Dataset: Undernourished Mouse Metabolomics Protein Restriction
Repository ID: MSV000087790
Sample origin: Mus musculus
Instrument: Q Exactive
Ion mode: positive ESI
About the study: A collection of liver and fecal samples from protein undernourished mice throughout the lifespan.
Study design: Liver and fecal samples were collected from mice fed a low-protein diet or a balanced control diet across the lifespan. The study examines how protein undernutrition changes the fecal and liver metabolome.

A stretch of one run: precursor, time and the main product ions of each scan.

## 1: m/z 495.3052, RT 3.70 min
- 56.0506(132)
- 58.0663(118)
- 70.0662(55)
- 72.0455(66)
- 72.0819(122)
- 84.0821(825)
- 86.0977(40)
- 98.0978(140)
- 100.0772(498)
- 107.0506(40)
- 110.0983(115)
- 112.1139(629)
- 113.0727(132)
- 120.0826(95)
- 129.1407(69)
- 131.0511(48)
- 155.1203(287)
- 211.0788(61)
- 213.0939(109)
- 225.0942(343)
- 253.0896(134)
- 271.1010(79)
- 466.2776(115)
- 478.2757(45)
- 495.3036(999)

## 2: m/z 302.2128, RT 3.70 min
- 55.0554(79)
- 72.0819(999)
- 86.0978(414)
- 132.1040(82)
- 143.1201(733)
- 157.1365(148)
- 171.1155(403)
- 185.1311(87)

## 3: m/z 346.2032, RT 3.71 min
- 55.0554(84)
- 70.0664(44)
- 72.0819(999)
- 86.0977(585)
- 88.0408(47)
- 127.0883(67)
- 132.1042(112)
- 141.1043(65)
- 142.0885(76)
- 169.1001(79)
- 187.1108(313)
- 201.1266(268)
- 215.1064(210)
- 229.1216(121)
- 247.1330(83)

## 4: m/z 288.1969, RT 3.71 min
- 55.0554(87)
- 72.0819(999)
- 86.0977(526)
- 129.1042(939)
- 132.1039(175)
- 143.1203(218)
- 157.0996(309)
- 171.1156(93)

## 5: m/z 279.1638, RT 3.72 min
- 57.0710(63)
- 149.0257(999)
- 201.0496(121)
- 219.0604(141)

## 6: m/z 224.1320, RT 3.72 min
- 58.0663(175)
- 60.0820(80)
- 77.0396(57)
- 79.0555(234)
- 91.0556(240)
- 93.0714(733)
- 95.0508(36)
- 113.9651(35)
- 119.0508(83)
- 121.0668(245)
- 155.9765(32)
- 165.0573(331)
- 200.9763(38)
- 224.1315(999)

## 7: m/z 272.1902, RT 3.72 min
- 57.0709(42)
- 58.0663(999)
- 81.0712(184)
- 84.0822(62)
- 100.0773(67)
- 115.0408(56)
- 123.1187(175)
- 272.1896(696)

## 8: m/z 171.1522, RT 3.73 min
- 55.0554(244)
- 72.0455(999)
- 72.0819(48)
- 83.0867(203)
- 86.0978(46)
- 89.0723(827)
- 89.9412(90)
- 111.0455(45)
- 130.9687(105)
- 135.0817(42)
- 148.9793(131)
- 171.1518(801)

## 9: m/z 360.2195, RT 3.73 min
- 55.0553(64)
- 70.0661(233)
- 72.0819(999)
- 84.0455(223)
- 84.0820(50)
- 86.0977(820)
- 98.9816(45)
- 102.0566(202)
- 118.0879(104)
- 120.0824(56)
- 129.0681(47)
- 132.1043(87)
- 183.1158(126)
- 197.1316(130)
- 201.1261(181)
- 213.1265(61)
- 215.1422(190)
- 217.1384(46)
- 229.1221(252)
- 243.1373(230)
- 294.1077(56)

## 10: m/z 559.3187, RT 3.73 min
- 70.0661(144)
- 72.0820(331)
- 83.0618(135)
- 84.0457(967)
- 84.0819(101)
- 86.0976(276)
- 101.0725(999)
- 102.0566(399)
- 118.0880(94)
- 129.0677(135)
- 155.0846(102)
- 173.0946(224)
- 196.1465(135)
- 197.1313(83)
- 201.0905(185)
- 227.9017(63)
- 329.1503(233)
- 464.9316(72)

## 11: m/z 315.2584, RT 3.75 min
- 55.0553(108)
- 57.0710(113)
- 62.0612(131)
- 67.0553(84)
- 69.0710(327)
- 79.0554(68)
- 81.0711(406)
- 83.0505(49)
- 84.0820(158)
- 93.0714(333)
- 95.0871(147)
- 97.0664(177)
- 97.1027(144)
- 99.0459(81)
- 102.0929(999)
- 107.0872(88)
- 111.0570(131)
- 111.1185(86)
- 121.1028(452)
- 123.1186(132)
- 128.1091(54)
- 131.0867(72)
- 139.1140(588)
- 145.0526(53)
- 149.0980(83)
- 185.1197(107)
- 203.1309(792)
- 259.1933(247)

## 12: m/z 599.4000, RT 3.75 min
- 70.0664(93)
- 81.0711(162)
- 84.0821(330)
- 94.0138(44)
- 99.0455(70)
- 102.0929(999)
- 123.1186(115)
- 128.1093(48)
- 159.0675(119)
- 216.1266(90)
- 218.1775(44)
- 238.9057(41)
- 259.7709(45)
- 260.1090(44)
- 345.0703(49)
- 540.4424(46)
- 599.3977(119)

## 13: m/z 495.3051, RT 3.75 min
- 56.0506(91)
- 58.0662(111)
- 70.0662(76)
- 72.0454(45)
- 72.0819(130)
- 84.0821(742)
- 86.0976(86)
- 98.0981(152)
- 100.0773(524)
- 110.0980(79)
- 112.1138(713)
- 113.0724(148)
- 120.0827(46)
- 129.1407(39)
- 155.1201(300)
- 211.0786(55)
- 213.0944(154)
- 225.0943(279)
- 253.0891(105)
- 271.1029(38)
- 452.2611(39)
- 466.2766(101)
- 482.1813(33)
- 495.3040(999)

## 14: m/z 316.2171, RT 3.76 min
- 62.0612(56)
- 69.0710(52)
- 81.0711(209)
- 84.0822(123)
- 86.0979(64)
- 102.0929(999)
- 115.0408(62)
- 121.1027(69)
- 123.1189(154)
- 139.1140(46)
- 203.1310(109)
- 204.1350(47)
- 316.2171(392)

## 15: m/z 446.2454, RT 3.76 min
- 58.0664(54)
- 72.0819(53)
- 81.0712(130)
- 84.0821(214)
- 86.0977(99)
- 102.0929(999)
- 123.1187(116)
- 128.1091(46)
- 446.2454(236)

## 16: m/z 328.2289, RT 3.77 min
- 70.0663(999)
- 72.0820(99)
- 86.0978(131)
- 169.1364(55)
- 183.1522(64)
- 211.1472(47)
- 215.1422(309)
- 229.1581(133)
- 328.2272(103)

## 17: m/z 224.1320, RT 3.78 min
- 58.0662(133)
- 60.0819(65)
- 77.0398(61)
- 79.0555(244)
- 91.0557(210)
- 93.0714(699)
- 95.0507(60)
- 119.0511(94)
- 121.0668(211)
- 141.9608(37)
- 155.9772(49)
- 165.0572(329)
- 200.9758(39)
- 224.1317(999)

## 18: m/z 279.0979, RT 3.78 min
- 57.0710(79)
- 124.0890(41)
- 149.0257(999)
- 173.0544(40)
- 201.0493(125)
- 204.0466(43)
- 219.0600(131)
- 279.0973(490)

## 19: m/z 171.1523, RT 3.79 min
- 55.0554(239)
- 72.0455(999)
- 83.0868(281)
- 89.0723(914)
- 89.9413(80)
- 111.0820(42)
- 130.9686(122)
- 148.9796(115)
- 171.1519(822)

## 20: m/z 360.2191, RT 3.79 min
- 55.0553(103)
- 62.0613(51)
- 70.0663(452)
- 72.0819(999)
- 84.0458(192)
- 84.0820(51)
- 86.0979(408)
- 99.0455(119)
- 102.0565(141)
- 102.0930(291)
- 120.0822(76)
- 132.1041(130)
- 159.0673(66)
- 183.1161(52)
- 197.1315(80)
- 201.1263(303)
- 215.1423(51)
- 229.1217(359)
- 243.1388(85)
- 245.1315(53)

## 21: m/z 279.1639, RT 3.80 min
- 57.0710(54)
- 58.0662(48)
- 120.0827(49)
- 149.0257(999)
- 201.0496(96)
- 219.0602(170)

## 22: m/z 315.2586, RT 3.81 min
- 55.0553(63)
- 56.0507(42)
- 67.0554(129)
- 69.0710(357)
- 79.0554(123)
- 81.0711(313)
- 83.0506(79)
- 84.0819(55)
- 93.0714(303)
- 95.0873(118)
- 97.0666(119)
- 97.1026(211)
- 102.0930(206)
- 111.1182(54)
- 121.1032(515)
- 139.1139(471)
- 149.0985(88)
- 157.1251(66)
- 167.1097(51)
- 177.8224(55)
- 185.1216(67)
- 203.1309(999)
- 259.1945(439)
- 306.2582(56)

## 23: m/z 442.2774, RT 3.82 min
- 70.0662(46)
- 72.0819(999)
- 84.0821(74)
- 100.0770(59)
- 107.0508(923)
- 112.1138(52)
- 149.0619(147)
- 205.1371(178)
- 206.1208(903)
- 220.1371(45)
- 276.2106(51)
- 425.2489(57)
- 442.2766(660)

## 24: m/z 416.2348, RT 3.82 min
- 51.9149(53)
- 57.0711(75)
- 58.0662(83)
- 67.0553(126)
- 70.0661(121)
- 72.0819(117)
- 81.0712(712)
- 84.0821(516)
- 86.0978(95)
- 87.0453(148)
- 95.0869(133)
- 99.0456(820)
- 101.0249(129)
- 102.0929(477)
- 110.0728(105)
- 115.0407(400)
- 123.1189(608)
- 145.0518(607)
- 159.0676(596)
- 164.0734(73)
- 194.0747(50)
- 202.1102(795)
- 216.1265(999)
- 220.1094(53)
- 308.6996(54)
- 416.2340(836)

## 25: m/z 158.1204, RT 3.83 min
- 55.9355(543)
- 56.0506(477)
- 69.0710(211)
- 70.0662(103)
- 72.9382(253)
- 73.9461(43)
- 78.9983(48)
- 86.0977(370)
- 88.9698(75)
- 89.9413(106)
- 90.9492(87)
- 95.0871(45)
- 102.0565(244)
- 102.0929(51)
- 106.9937(58)
- 107.9522(82)
- 112.1139(999)
- 114.9732(60)
- 125.0045(88)
- 125.9631(48)
- 128.9528(435)
- 130.0675(85)
- 130.1248(73)
- 135.9475(186)
- 146.9637(134)
- 153.9587(42)
- 158.1201(192)

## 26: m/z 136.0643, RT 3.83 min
- 58.9612(13)
- 63.9727(12)
- 91.0556(308)
- 118.0669(154)
- 119.0368(39)
- 119.0512(24)
- 136.0639(999)

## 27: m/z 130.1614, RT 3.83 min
- 57.0711(64)
- 74.0248(141)
- 74.0975(94)
- 84.0457(27)
- 84.0821(44)
- 85.0661(25)
- 86.0977(24)
- 87.0053(54)
- 88.1134(554)
- 130.1611(999)

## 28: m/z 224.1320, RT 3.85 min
- 58.0662(155)
- 60.0819(97)
- 77.0397(48)
- 79.0554(272)
- 91.0556(231)
- 93.0713(730)
- 95.0507(40)
- 105.0461(30)
- 113.9654(31)
- 119.0507(76)
- 121.0667(202)
- 155.9771(48)
- 165.0571(358)
- 200.9758(40)
- 224.1315(999)

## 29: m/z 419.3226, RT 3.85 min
- 57.0710(607)
- 70.0663(67)
- 71.0867(999)
- 72.0821(45)
- 85.1025(573)
- 86.0979(100)
- 127.1498(41)
- 149.0257(905)

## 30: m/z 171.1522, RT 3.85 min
- 55.0554(246)
- 72.0455(999)
- 83.0868(321)
- 83.0913(49)
- 89.0723(949)
- 89.9412(120)
- 130.9685(112)
- 148.9792(75)
- 171.1519(811)

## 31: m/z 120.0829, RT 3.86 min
- 91.0556(45)
- 93.0712(116)
- 95.0510(27)
- 103.0559(366)
- 120.0827(999)

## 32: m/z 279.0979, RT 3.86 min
- 57.0710(60)
- 69.0710(46)
- 86.0977(462)
- 120.0828(246)
- 121.0301(50)
- 149.0257(999)
- 171.1285(41)
- 201.0495(95)
- 219.0605(158)
- 279.0974(410)

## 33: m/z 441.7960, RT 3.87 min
- 72.0819(991)
- 84.0822(46)
- 100.0772(72)
- 107.0508(890)
- 112.1139(66)
- 149.0621(171)
- 205.1368(235)
- 206.1207(999)
- 220.1364(44)
- 276.2115(56)
- 425.2502(54)

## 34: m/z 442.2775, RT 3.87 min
- 72.0819(977)
- 84.0818(50)
- 100.0774(65)
- 107.0508(946)
- 112.1135(65)
- 149.0622(154)
- 205.1368(212)
- 206.1207(999)
- 277.1964(49)
- 442.2764(757)

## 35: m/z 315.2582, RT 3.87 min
- 55.0553(149)
- 57.0711(84)
- 60.0485(53)
- 67.0553(140)
- 69.0711(295)
- 79.0554(191)
- 81.0712(324)
- 83.0506(77)
- 86.0979(61)
- 93.0713(286)
- 95.0870(195)
- 97.0663(142)
- 97.1027(122)
- 102.0930(132)
- 107.0872(73)
- 111.1186(118)
- 121.1032(557)
- 131.0874(106)
- 139.1138(522)
- 149.0984(126)
- 185.1193(130)
- 197.1266(54)
- 203.1310(999)
- 235.2813(51)
- 259.1955(368)

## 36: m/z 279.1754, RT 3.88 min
- 69.0710(128)
- 86.0977(999)
- 120.0827(200)
- 149.0257(639)
- 166.0891(50)
- 201.0499(68)
- 219.0605(106)
- 279.1744(44)

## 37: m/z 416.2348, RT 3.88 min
- 57.0710(52)
- 58.0663(79)
- 81.0711(385)
- 84.0821(288)
- 95.0868(66)
- 99.0456(298)
- 101.0250(93)
- 102.0929(183)
- 115.0407(140)
- 123.1188(390)
- 145.0518(619)
- 159.0678(79)
- 162.0784(40)
- 202.1105(999)
- 216.1265(130)
- 416.2342(639)

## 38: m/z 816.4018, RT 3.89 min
- 83.0616(77)
- 110.0731(999)
- 120.0206(65)
- 120.0832(100)
- 176.0842(144)
- 249.1047(90)
- 600.6059(78)
- 601.4413(78)

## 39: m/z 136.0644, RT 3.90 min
- 79.9668(13)
- 91.0556(266)
- 94.0666(14)
- 99.0418(17)
- 118.0668(161)
- 119.0371(51)
- 119.0510(38)
- 126.9063(15)
- 136.0639(999)

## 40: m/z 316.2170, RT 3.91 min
- 58.0663(55)
- 62.0611(73)
- 67.0553(49)
- 69.0708(70)
- 72.0819(67)
- 81.0710(225)
- 84.0820(82)
- 86.0981(44)
- 95.0868(71)
- 102.0929(999)
- 121.1031(77)
- 122.1066(47)
- 123.1191(167)
- 139.1132(81)
- 203.1302(107)
- 204.1340(55)
- 316.2169(345)
